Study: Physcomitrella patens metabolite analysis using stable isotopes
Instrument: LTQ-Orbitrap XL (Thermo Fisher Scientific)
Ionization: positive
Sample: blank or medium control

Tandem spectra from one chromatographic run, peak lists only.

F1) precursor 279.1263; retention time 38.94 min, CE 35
167.1464;56
193.0141;751
201.1162;69
204.8320;145
207.1376;148
209.0117;108
221.0174;406
234.9857;1000
237.1477;110
253.0872;176
261.1927;259
263.0439;564

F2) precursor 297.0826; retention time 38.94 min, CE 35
279.0548;140
281.1243;1000

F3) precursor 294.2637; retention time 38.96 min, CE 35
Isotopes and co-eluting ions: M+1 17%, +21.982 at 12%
249.0382;1000
250.0930;114
275.2919;131
277.2373;246

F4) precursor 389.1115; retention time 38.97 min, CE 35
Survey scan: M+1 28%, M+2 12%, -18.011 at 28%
149.0257;150
166.8137;97
296.9709;1000
325.2086;96
326.1587;77
343.2153;180
344.3178;54
371.1667;260

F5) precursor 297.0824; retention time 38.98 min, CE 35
279.2939;114
281.0552;1000

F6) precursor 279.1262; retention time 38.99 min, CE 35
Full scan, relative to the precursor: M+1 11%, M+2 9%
149.1843;45
167.0611;56
193.0371;747
194.9506;56
201.1405;54
205.0532;101
207.1367;195
209.0162;87
210.9117;57
221.1105;488
235.0869;1000
237.0526;95
243.2842;72
253.0576;248
261.2359;198
263.0302;466

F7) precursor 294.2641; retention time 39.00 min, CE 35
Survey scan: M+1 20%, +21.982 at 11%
123.1595;44
235.2889;49
249.0497;1000
250.0782;105
259.3010;42
275.2004;167
276.2861;68
277.2534;249

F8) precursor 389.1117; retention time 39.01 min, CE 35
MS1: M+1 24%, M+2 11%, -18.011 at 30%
149.1051;100
167.0185;133
296.9962;1000
325.2796;153
326.2284;52
343.1368;99
344.0588;74
371.1284;302

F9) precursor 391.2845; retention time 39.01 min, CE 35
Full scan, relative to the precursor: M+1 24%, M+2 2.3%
148.9849;1000
167.0166;190
213.2266;49
278.9896;543
299.0334;165
328.1405;49
355.0760;67
372.8229;46
373.4258;200

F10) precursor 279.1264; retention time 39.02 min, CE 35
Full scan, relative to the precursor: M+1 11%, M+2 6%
149.0864;49
193.0080;832
201.1258;76
203.2198;50
204.9472;180
207.0805;182
209.1023;135
211.1615;53
220.9850;434
234.9717;1000
237.0483;145
239.0441;52
243.2024;87
252.9846;261
261.2043;188
263.1543;389

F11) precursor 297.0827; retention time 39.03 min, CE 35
279.1548;122
281.1105;1000

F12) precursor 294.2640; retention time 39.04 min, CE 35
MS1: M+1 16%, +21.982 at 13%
149.1324;48
235.1471;53
237.2158;45
249.0875;1000
250.0670;138
259.1378;56
275.1754;165
276.0427;55
277.1948;299

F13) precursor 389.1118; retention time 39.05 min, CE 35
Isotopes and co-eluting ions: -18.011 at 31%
133.1478;50
137.1003;43
149.1544;135
166.8828;99
209.2355;50
223.2324;94
296.9936;1000
309.1975;73
325.0103;128
326.0474;51
343.2308;107
344.3350;73
353.1573;69
371.0906;397
372.1805;50

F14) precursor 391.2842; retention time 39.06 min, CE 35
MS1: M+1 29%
149.0490;1000
167.0519;263
278.8912;333
298.3193;61
299.0106;147
345.2527;46
346.0652;50
355.2010;48
373.0416;145
374.0003;48

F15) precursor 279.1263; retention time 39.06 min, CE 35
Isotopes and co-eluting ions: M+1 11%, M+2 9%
149.1811;63
167.0350;48
193.0597;659
201.2032;54
204.9171;167
207.1764;171
209.0714;108
219.1857;40
221.0276;466
233.2319;45
234.9949;1000
237.1216;86
239.0556;68
243.1572;71
253.0474;193
261.1500;254
263.1537;456

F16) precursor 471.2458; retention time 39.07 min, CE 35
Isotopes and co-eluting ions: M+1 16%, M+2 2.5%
176.9838;83
217.9441;409
425.2348;47
429.9510;1000
446.2519;41
447.1158;61
447.7965;122
452.8290;55

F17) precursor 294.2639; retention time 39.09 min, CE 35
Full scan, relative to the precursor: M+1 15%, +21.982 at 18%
149.1874;46
235.2977;41
249.0240;1000
250.0692;122
253.9031;43
259.2706;41
275.2064;136
276.2989;46
277.2385;245

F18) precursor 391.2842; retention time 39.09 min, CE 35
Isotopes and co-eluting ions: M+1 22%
149.0717;1000
167.0373;189
279.0016;324
296.8752;44
299.0421;178
345.2718;75
373.1209;226

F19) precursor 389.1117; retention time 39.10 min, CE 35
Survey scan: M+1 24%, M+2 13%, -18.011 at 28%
148.9772;124
166.8537;74
283.3466;44
296.9498;1000
325.3246;44
343.0379;138
344.0277;48
345.0586;54
352.9146;53
371.1950;279

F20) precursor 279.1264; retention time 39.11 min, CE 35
149.0883;75
167.1062;41
193.0208;654
201.1701;58
205.0191;163
207.1595;193
209.0996;127
211.1048;49
221.0754;383
224.9645;51
235.0464;1000
237.2096;80
238.8859;54
243.2579;80
252.9753;238
261.2805;213
263.1059;514

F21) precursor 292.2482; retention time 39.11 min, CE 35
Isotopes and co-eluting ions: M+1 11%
115.1238;85
247.0411;1000
250.7803;47
273.8238;161

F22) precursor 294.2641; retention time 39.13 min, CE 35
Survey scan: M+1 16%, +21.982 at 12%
235.1009;50
249.0324;1000
250.0586;118
275.1089;126
276.2245;44
277.2242;223

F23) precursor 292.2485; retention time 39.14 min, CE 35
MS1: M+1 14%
114.9718;67
173.2089;51
247.2416;1000
251.0132;50
255.9940;42
268.8918;70
274.3450;303

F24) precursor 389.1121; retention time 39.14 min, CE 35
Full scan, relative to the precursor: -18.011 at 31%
135.0694;62
149.0889;157
166.9800;75
223.0457;80
297.0468;1000
307.2697;48
324.9754;104
326.1026;105
328.9625;43
343.2533;65
371.0465;299
372.1350;54

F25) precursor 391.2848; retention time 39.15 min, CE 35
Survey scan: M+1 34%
149.0954;1000
166.9399;398
260.2511;129
260.8707;88
279.0212;389
298.2685;56
299.1177;223
328.1209;50
346.1134;45
350.0308;83
372.7438;146
373.3828;73

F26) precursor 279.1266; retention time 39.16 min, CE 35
193.1200;896
201.1420;47
205.0111;230
207.1472;184
209.1098;162
211.0045;70
221.0446;494
233.1189;40
235.0643;1000
237.0144;92
239.0432;44
243.1346;52
253.0404;229
261.2380;241
263.1047;542

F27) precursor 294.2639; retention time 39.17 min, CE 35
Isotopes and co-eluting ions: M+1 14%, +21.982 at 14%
123.1488;56
235.1750;40
237.1514;42
249.0876;1000
250.1214;94
275.2421;188
277.3394;216

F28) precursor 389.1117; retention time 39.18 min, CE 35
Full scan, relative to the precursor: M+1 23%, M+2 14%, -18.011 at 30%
149.1865;102
223.1599;85
226.1416;41
297.0585;1000
325.0496;194
326.0525;107
343.2989;146
358.1400;44
370.9594;221

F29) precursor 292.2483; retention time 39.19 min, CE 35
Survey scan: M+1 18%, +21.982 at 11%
115.0904;86
146.0667;48
247.1581;1000
250.8918;131
267.0466;45
271.7986;62
274.0726;169
274.9824;46
283.1729;42

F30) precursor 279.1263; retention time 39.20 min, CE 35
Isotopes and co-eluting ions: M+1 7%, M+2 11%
149.0078;68
167.0016;65
193.1397;674
201.1443;81
204.8664;150
207.1557;195
209.1312;159
221.0792;431
235.0102;1000
237.1780;97
238.9868;45
243.1671;72
253.0466;196
261.1603;208
263.1331;444

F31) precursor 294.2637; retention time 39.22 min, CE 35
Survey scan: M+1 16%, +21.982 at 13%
149.1875;49
235.2891;57
237.1851;53
249.0711;1000
250.0338;115
253.0879;44
259.0001;42
275.2133;106
276.1147;43
277.1400;292

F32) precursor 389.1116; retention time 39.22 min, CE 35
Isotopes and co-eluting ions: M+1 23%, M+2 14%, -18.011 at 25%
135.0208;46
149.1607;114
166.8670;70
296.9789;1000
325.2614;91
326.0251;80
343.0160;143
344.0381;45
370.3270;80
371.1767;266

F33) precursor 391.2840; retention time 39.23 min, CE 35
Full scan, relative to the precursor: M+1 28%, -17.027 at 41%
149.1046;1000
166.9393;133
279.1743;305
296.8158;52
299.0245;137
327.1267;54
346.0471;64
373.1488;184

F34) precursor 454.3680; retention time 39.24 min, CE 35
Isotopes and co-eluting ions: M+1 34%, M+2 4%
189.2415;113
203.1808;334
276.7922;183
331.3533;84
348.1255;103
350.3688;107
352.0905;146
381.4469;176
390.9089;113
394.1693;151
400.4159;251
408.0067;178
409.1805;831
410.3304;227
412.1972;132
413.1374;226
416.0945;199
423.4932;208
434.6703;272
436.1351;1000
436.8102;127
446.2719;200

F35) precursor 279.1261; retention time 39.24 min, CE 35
149.0352;74
193.0243;572
201.1092;73
204.8983;189
207.1102;176
209.0482;113
211.1400;79
219.0930;43
221.0000;359
234.9760;1000
237.1234;78
243.1848;72
253.0500;158
261.2422;235
263.0600;398

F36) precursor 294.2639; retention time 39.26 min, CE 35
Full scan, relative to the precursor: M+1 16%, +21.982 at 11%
149.1714;45
173.0529;42
237.2534;45
249.0489;1000
250.1056;120
259.2800;64
275.2057;105
276.1322;41
277.1351;261

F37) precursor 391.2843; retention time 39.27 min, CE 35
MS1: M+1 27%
149.0767;1000
167.0334;275
260.0642;158
260.9747;88
278.9117;285
298.9044;225
328.2195;58
355.1338;43
373.1474;219

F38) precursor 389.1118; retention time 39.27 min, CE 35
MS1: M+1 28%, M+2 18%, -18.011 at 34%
135.0579;57
136.9217;41
149.1953;122
167.0185;48
297.0774;1000
307.3243;42
325.1333;108
326.1884;85
343.1898;127
344.1873;72
347.9298;65
371.1926;203
372.3144;66
380.1199;65

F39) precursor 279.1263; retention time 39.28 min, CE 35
149.1046;44
167.0269;53
193.0679;720
201.1158;49
204.9347;187
207.0028;216
209.1661;93
221.0786;329
234.9922;1000
237.0862;51
238.9797;63
243.1985;61
253.0676;194
261.1519;167
263.0339;437

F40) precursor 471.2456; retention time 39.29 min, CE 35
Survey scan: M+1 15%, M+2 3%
176.9947;95
218.0656;467
384.2088;44
425.0373;57
429.9460;1000
446.8960;105
447.7855;137

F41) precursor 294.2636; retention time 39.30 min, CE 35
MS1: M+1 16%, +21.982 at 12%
123.1396;46
149.1514;40
249.0763;1000
250.0554;126
259.2863;44
275.2631;136
277.1955;226

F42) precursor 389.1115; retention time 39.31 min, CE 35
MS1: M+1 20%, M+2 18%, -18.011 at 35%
149.0781;180
223.0385;50
296.9987;1000
306.7383;47
325.1222;149
326.2529;83
342.6796;59
343.3015;77
347.9789;71
353.3721;64
371.0209;385
371.9806;70

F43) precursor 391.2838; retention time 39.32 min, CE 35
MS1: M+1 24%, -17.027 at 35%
149.0483;1000
167.0465;322
259.9464;124
260.7707;86
278.9837;366
299.2277;72
346.1696;48
349.9829;47
370.0992;55
373.0011;281
373.7574;71

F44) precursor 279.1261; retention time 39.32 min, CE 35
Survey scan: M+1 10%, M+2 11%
149.1490;83
179.1490;40
193.1132;737
201.1599;82
204.9207;163
207.1130;189
209.0381;150
211.1053;56
221.1541;469
225.1882;64
234.9875;1000
237.0939;99
239.0453;72
243.1530;46
253.0964;208
261.1500;210
263.0350;357

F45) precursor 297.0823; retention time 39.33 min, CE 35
279.2244;140
281.1698;1000

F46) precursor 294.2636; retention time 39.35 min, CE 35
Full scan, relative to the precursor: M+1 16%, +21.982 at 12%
123.0505;46
235.1015;53
249.0762;1000
250.1530;115
259.2502;46
275.1802;119
277.2628;216

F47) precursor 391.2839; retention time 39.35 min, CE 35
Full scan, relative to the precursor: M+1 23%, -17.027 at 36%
149.0164;1000
167.0319;272
278.8456;357
296.8390;70
297.9809;69
299.1158;129
327.7344;55
345.9685;80
373.0769;225

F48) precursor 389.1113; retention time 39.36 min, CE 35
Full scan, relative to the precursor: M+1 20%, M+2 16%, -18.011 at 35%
149.0805;92
296.9949;1000
313.1559;46
325.1724;126
343.0430;75
344.1577;67
347.9757;51
353.1581;69
371.0965;447
372.1707;45

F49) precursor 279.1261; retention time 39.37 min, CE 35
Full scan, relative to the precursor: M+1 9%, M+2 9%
149.0905;55
167.0812;54
179.0985;46
193.1324;611
201.1635;74
204.8797;191
207.1078;196
209.0974;119
221.0896;406
235.0336;1000
237.0730;69
253.0677;144
261.2822;186
263.0047;489

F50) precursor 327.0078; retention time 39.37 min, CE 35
99.0988;47
175.0255;206
249.1864;47
251.0080;1000
281.1312;54
285.9888;55
309.3330;535

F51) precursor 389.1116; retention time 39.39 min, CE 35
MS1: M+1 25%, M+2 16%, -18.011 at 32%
149.0770;107
166.9437;62
223.1277;54
296.9476;1000
324.9810;117
343.0418;135
370.1983;61
371.0401;245

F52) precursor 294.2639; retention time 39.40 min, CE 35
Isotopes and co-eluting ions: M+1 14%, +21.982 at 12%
248.9921;1000

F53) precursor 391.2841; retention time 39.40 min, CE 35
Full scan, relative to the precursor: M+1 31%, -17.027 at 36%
149.0223;1000
166.9978;237
260.0399;104
260.7379;101
278.9991;325
299.0397;181
327.9810;90
350.0953;53
373.0047;150
373.7473;41

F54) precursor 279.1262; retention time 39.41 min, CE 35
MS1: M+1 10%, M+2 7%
166.8600;44
193.1247;830
201.1337;103
204.9783;151
207.1111;188
209.1657;138
221.1112;530
225.0452;43
233.1590;66
235.1062;1000
237.1512;88
239.0624;67
243.2044;76
253.0286;202
261.2375;234
263.1413;422

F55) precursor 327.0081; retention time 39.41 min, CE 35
175.0114;130
250.9726;1000
281.2703;47
309.2413;439

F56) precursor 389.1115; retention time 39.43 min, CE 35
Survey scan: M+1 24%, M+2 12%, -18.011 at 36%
149.1690;109
166.7946;51
296.9829;1000
325.0698;104
343.0257;94
371.2222;107

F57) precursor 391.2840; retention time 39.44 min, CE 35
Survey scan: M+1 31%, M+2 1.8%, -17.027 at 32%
149.1672;1000
167.0035;276
260.1831;147
260.8819;75
278.9713;443
298.9811;164
373.0868;130

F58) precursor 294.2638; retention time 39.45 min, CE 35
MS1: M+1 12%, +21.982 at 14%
249.0833;1000

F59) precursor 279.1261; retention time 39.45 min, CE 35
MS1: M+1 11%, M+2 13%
149.1638;63
167.0923;63
193.1557;775
204.9484;134
207.0520;202
209.1094;104
221.1074;342
235.0777;1000
237.1008;66
243.1945;48
253.0905;227
261.1557;236
263.0572;525

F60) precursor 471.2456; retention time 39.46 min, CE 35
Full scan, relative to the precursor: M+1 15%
177.0177;83
217.9598;602
384.1049;67
424.9528;82
429.9848;1000
447.4069;95
448.0779;83
453.0044;64
456.1559;48

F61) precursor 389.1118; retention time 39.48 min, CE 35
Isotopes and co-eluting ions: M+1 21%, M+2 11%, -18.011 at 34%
149.1729;165
166.8586;76
296.9962;1000
325.1318;151
326.2822;72
343.0007;86
352.9404;61
361.3184;41
369.9640;46
371.0453;293

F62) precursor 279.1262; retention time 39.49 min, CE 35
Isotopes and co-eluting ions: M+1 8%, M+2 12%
149.1319;89
193.1538;690
195.1274;57
201.0596;63
204.9606;147
207.0721;201
208.9873;102
210.9659;52
221.0278;397
235.1119;1000
237.1529;91
252.9082;177
261.1013;180
263.0430;344

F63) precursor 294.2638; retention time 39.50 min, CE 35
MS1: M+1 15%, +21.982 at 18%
249.0767;1000
252.8488;58
